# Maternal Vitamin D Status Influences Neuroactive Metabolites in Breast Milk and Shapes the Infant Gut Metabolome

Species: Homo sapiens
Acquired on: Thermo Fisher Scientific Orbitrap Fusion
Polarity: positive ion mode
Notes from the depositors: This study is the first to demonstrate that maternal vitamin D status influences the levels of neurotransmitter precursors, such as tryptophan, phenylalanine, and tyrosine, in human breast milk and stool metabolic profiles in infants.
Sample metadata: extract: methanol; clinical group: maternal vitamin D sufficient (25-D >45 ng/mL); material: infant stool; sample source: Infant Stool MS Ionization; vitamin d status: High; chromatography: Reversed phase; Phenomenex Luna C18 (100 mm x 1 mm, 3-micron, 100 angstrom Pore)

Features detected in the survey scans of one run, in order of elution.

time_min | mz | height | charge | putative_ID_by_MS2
1.94 | 139.050 | 2.0e5 | 1 |
1.94 | 369.150 | 6.5e5 | - | C13H25N2O10+
1.94 | 355.134 | 1.6e5 | 1 |
1.96 | 337.160 | 1.5e5 | 1 |
1.97 | 222.097 | 3.0e6 | 1 |
1.97 | 175.108 | 4.1e5 | 1 |
1.99 | 204.086 | 5.2e6 | 1 | C8H14NO5+
1.99 | 186.076 | 1.8e6 | 1 | C8H12NO4+
1.99 | 138.055 | 1.2e6 | 1 | C7H8NO2+
1.99 | 168.065 | 3.4e5 | - |
2.02 | 126.055 | 1.6e5 | - |
2.03 | 144.065 | 3.4e5 | - | C6H10NO3+
2.04 | 309.118 | 6.6e5 | - |
2.04 | 167.091 | 2.5e5 | 1 |
2.04 | 131.070 | 2.4e5 | 1 |
2.04 | 198.097 | 2.0e5 | 1 |
2.04 | 180.087 | 1.8e5 | - |
2.04 | 127.039 | 1.6e5 | - | C6H7O3+
2.05 | 293.122 | 6.5e6 | 1 |
2.05 | 239.091 | 8.6e5 | 1 |
2.05 | 189.123 | 4.6e5 | 1 |
2.05 | 183.065 | 3.5e5 | 1 |
2.05 | 273.097 | 2.1e5 | 1 |
2.05 | 188.092 | 1.8e5 | 1 |
2.05 | 162.076 | 1.7e5 | - |
2.06 | 489.181 | 1.9e5 | - |
2.06 | 343.123 | 1.5e5 | 1 |
2.07 | 118.086 | 2.8e6 | 1 | C5H12NO2+
2.07 | 257.102 | 7.9e5 | 1 | C12H17O6+
2.07 | 275.112 | 7.8e5 | 1 | C12H19O7+
2.07 | 147.065 | 4.0e5 | - |
2.07 | 129.055 | 4.0e5 | 1 | C6H9O3+
2.07 | 111.044 | 3.7e5 | - |
2.07 | 439.180 | 1.8e5 | 1 |
2.07 | 192.087 | 1.5e5 | - |
2.07 | 282.155 | 1.3e5 | - |
2.08 | 182.102 | 2.8e5 | 1 |
2.08 | 164.092 | 2.1e5 | - |
2.09 | 356.104 | 7.5e5 | 2 |
2.10 | 203.032 | 4.6e5 | 1 |
2.10 | 351.126 | 3.0e5 | 1 |
2.10 | 344.155 | 1.3e5 | 1 |
2.11 | 187.058 | 7.1e5 | 1 |
2.11 | 340.129 | 4.3e5 | 2 |
2.11 | 258.095 | 3.1e5 | 2 |
2.11 | 348.118 | 2.1e5 | 2 |
2.12 | 278.008 | 1.5e5 | - |
2.13 | 382.055 | 5.4e5 | - |
2.13 | 274.070 | 3.6e5 | - |
2.13 | 275.070 | 2.0e5 | 2 |
2.13 | 364.045 | 1.5e5 | - |
2.13 | 282.067 | 1.4e5 | 2 |
2.14 | 260.053 | 3.0e5 | - |
2.14 | 357.104 | 2.8e5 | - |
2.14 | 364.101 | 2.4e5 | 2 |
2.15 | 244.079 | 1.5e5 | - |
2.16 | 266.083 | 2.4e5 | 2 |
2.18 | 249.108 | 5.6e5 | 1 |
2.21 | 150.058 | 4.0e5 | - | Methionine, C5H11NO2S [M+H]+
2.24 | 178.071 | 2.5e5 | 1 | C6H12NO5+
2.25 | 295.095 | 1.6e6 | 1 |
2.26 | 219.098 | 1.5e5 | 1 | C8H15N2O5+
2.35 | 169.036 | 2.9e5 | 1 |
2.47 | 310.113 | 1.9e6 | 1 | C11H20NO9+
2.47 | 274.092 | 4.9e5 | - | C11H16NO7+
2.47 | 292.103 | 4.6e5 | 1 |
2.54 | 265.000 | 2.0e5 | - |
2.70 | 325.113 | 1.3e5 | - |
2.88 | 150.058 | 3.8e5 | 1 | Methionine, C5H11NO2S [M+H]+
2.88 | 180.066 | 2.2e5 | - | C9H10NO3+
2.89 | 149.045 | 1.5e5 | - |
2.94 | 166.072 | 4.7e5 | 1 |
2.94 | 113.035 | 3.5e5 | 1 |
2.95 | 124.039 | 6.4e5 | 1 | C6H6NO2+
3.00 | 148.097 | 7.6e5 | 1 | C6H14NO3+
3.00 | 464.106 | 1.4e5 | - |
3.03 | 169.036 | 3.3e6 | 1 |
3.03 | 337.064 | 1.5e5 | 1 |
3.05 | 185.031 | 1.9e5 | 1 |
3.13 | 137.046 | 1.9e6 | - |
3.17 | 222.097 | 2.4e5 | 1 |
3.19 | 132.102 | 1.5e6 | - |
3.23 | 182.081 | 1.9e6 | 1 | C9H12NO3+
3.23 | 132.102 | 1.6e6 | - |
3.23 | 165.055 | 4.0e5 | - |
3.23 | 136.076 | 3.1e5 | - | C8H10NO+
3.30 | 132.102 | 1.5e6 | - |
3.38 | 132.102 | 1.9e6 | - |
3.48 | 132.102 | 2.5e6 | 1 | C6H14NO2+
3.53 | 130.050 | 3.4e5 | 1 |
3.56 | 291.951 | 2.3e5 | - |
3.64 | 153.041 | 1.1e6 | 1 |
3.69 | 132.102 | 1.2e6 | - |
3.74 | 233.113 | 1.2e6 | - |
3.96 | 190.071 | 1.7e5 | - | N-acetyl-dl-glutamic acid, C7H11NO5 [M+H]+
4.27 | 129.055 | 1.4e5 | - |
5.05 | 129.055 | 1.4e5 | - |
5.17 | 129.055 | 1.4e5 | - |
5.40 | 291.119 | 1.9e5 | 1 | C11H19N2O7+
5.74 | 129.055 | 1.4e5 | - |
6.40 | 183.051 | 1.2e6 | 1 | C6H7N4O3+
6.48 | 129.055 | 1.4e5 | - |
6.89 | 120.081 | 5.1e5 | - |
7.08 | 166.086 | 2.6e6 | 1 | C9H12NO2+
7.08 | 120.081 | 1.1e6 | 1 | C8H10N+
7.08 | 141.959 | 2.6e5 | - |
7.18 | 120.081 | 7.8e5 | - |
7.46 | 129.055 | 1.3e5 | - |
7.62 | 183.051 | 2.8e5 | - |
7.70 | 277.139 | 2.1e5 | 1 | C11H21N2O6+
7.94 | 129.055 | 1.3e5 | - |
7.96 | 279.101 | 1.5e6 | 1 | gamma-Glutamylmethionine, C10H18N2O5S [M+H]+
9.00 | 179.093 | 1.7e5 | - | C8H11N4O+
9.61 | 113.964 | 3.8e5 | 1 |
9.61 | 229.155 | 1.8e5 | 1 |
9.78 | 220.118 | 4.5e5 | 1 | pantothenic acid, C9H17NO5 [M+H]+
9.81 | 195.123 | 2.3e5 | - |
9.89 | 205.097 | 2.5e6 | 1 | C11H13N2O2+
9.89 | 188.070 | 2.4e6 | 1 |
9.90 | 181.072 | 1.5e5 | 1 |
10.26 | 187.144 | 2.8e5 | 1 | C9H18N2O2 [M+H]+
10.36 | 197.067 | 8.6e5 | 1 |
10.44 | 281.099 | 4.6e5 | 1 |
10.46 | 261.144 | 1.7e6 | 1 | gamma-Glutamylleucine, C11H20N2O5 [M+H]+
10.60 | 284.207 | 7.0e5 | 1 |
10.60 | 239.149 | 6.0e5 | 1 | C10H23O6+
10.71 | 326.038 | 2.8e5 | 1 |
10.73 | 261.144 | 1.6e6 | 1 | gamma-Glutamylleucine, C11H20N2O5 [M+H]+
10.80 | 113.964 | 3.3e5 | - |
10.85 | 113.964 | 3.4e5 | - |
10.85 | 229.118 | 1.7e5 | 1 | C10H17N2O4+
11.10 | 283.175 | 7.3e5 | 1 |
11.10 | 328.233 | 9.5e5 | 1 |
11.10 | 300.202 | 2.5e5 | 1 | C12H26O7 [M+NH4]+
11.15 | 295.129 | 3.9e5 | 1 |
11.17 | 186.956 | 3.7e5 | - |
11.27 | 186.956 | 3.9e5 | - |
11.39 | 113.964 | 3.5e5 | - |
11.39 | 154.990 | 1.9e5 | 1 |
11.41 | 186.956 | 4.6e5 | - |
11.43 | 372.259 | 9.1e5 | 1 |
11.43 | 344.228 | 5.7e5 | 1 | C14H30O8 [M+NH4]+
11.43 | 128.951 | 1.4e5 | - |
11.44 | 327.201 | 7.8e5 | 1 | C14H30O8 [M+H]+
11.46 | 113.964 | 3.5e5 | 1 |
11.48 | 128.951 | 1.3e5 | - |
11.52 | 158.961 | 4.7e5 | - |
11.53 | 416.373 | 2.9e5 | 1 |
11.56 | 195.088 | 2.6e5 | 1 |
11.57 | 182.190 | 2.8e5 | 1 |
11.69 | 217.122 | 1.3e5 | 2 |
11.71 | 371.227 | 6.1e5 | 1 |
11.72 | 416.285 | 6.4e5 | 1 |
11.72 | 388.254 | 5.5e5 | 1 | C16H34O9 [M+NH4]+
11.74 | 347.124 | 3.8e5 | 1 | C17H19N2O6+
11.92 | 460.311 | 4.9e5 | - |
11.93 | 415.253 | 5.3e5 | 1 |
11.93 | 432.280 | 5.1e5 | 1 |
12.13 | 504.337 | 4.3e5 | 1 |
12.14 | 459.279 | 4.8e5 | 1 |
12.14 | 476.306 | 4.4e5 | 1 |
12.14 | 113.964 | 3.2e5 | - |
12.33 | 548.363 | 2.6e5 | 1 |
12.33 | 520.332 | 3.1e5 | 1 | C22H50NO12+
12.34 | 186.956 | 4.3e5 | - |
12.34 | 503.306 | 3.1e5 | 1 |
12.36 | 190.050 | 2.5e5 | 1 |
12.37 | 205.079 | 2.5e5 | 1 |
12.50 | 564.358 | 2.4e5 | 1 | C24H54NO13+
12.50 | 547.332 | 2.2e5 | 1 | C24H51O13+
12.50 | 592.389 | 1.6e5 | 1 |
12.50 | 128.951 | 1.5e5 | - |
12.74 | 186.956 | 4.3e5 | - |
12.80 | 113.964 | 2.9e5 | - |
12.89 | 222.185 | 3.0e5 | 1 | C14H24NO+
12.98 | 167.070 | 3.9e5 | - | C9H11O3+
12.99 | 179.064 | 1.9e5 | 1 |
13.01 | 253.151 | 2.0e5 | 2 |
13.07 | 186.956 | 4.4e5 | - |
13.13 | 319.129 | 3.4e5 | 1 | C16H19N2O5+
13.51 | 186.956 | 4.3e5 | - |
13.53 | 301.118 | 1.9e5 | 1 |
13.54 | 319.129 | 2.4e5 | 1 | C16H19N2O5+
13.57 | 256.145 | 2.7e5 | 2 |
13.59 | 491.165 | 1.5e5 | 1 | C23H27N2O10+
13.65 | 186.956 | 4.4e5 | - |
13.85 | 186.956 | 4.3e5 | - |
13.94 | 402.285 | 2.3e5 | 1 |
13.95 | 358.259 | 2.6e5 | 1 | C19H36NO5+
14.00 | 257.153 | 1.9e6 | 2 |
14.06 | 146.060 | 1.4e5 | - |
14.07 | 186.956 | 4.2e5 | - |
14.07 | 245.153 | 2.7e5 | 2 |
14.13 | 186.956 | 4.4e5 | - |
14.16 | 333.144 | 1.6e5 | - | C17H21N2O5+
14.25 | 158.961 | 4.4e5 | - |
14.28 | 315.134 | 8.6e5 | 1 | C17H19N2O4+
14.32 | 309.227 | 1.7e5 | 1 | C15H33O6+
14.36 | 186.956 | 4.2e5 | - |
14.42 | 183.078 | 4.9e5 | - |
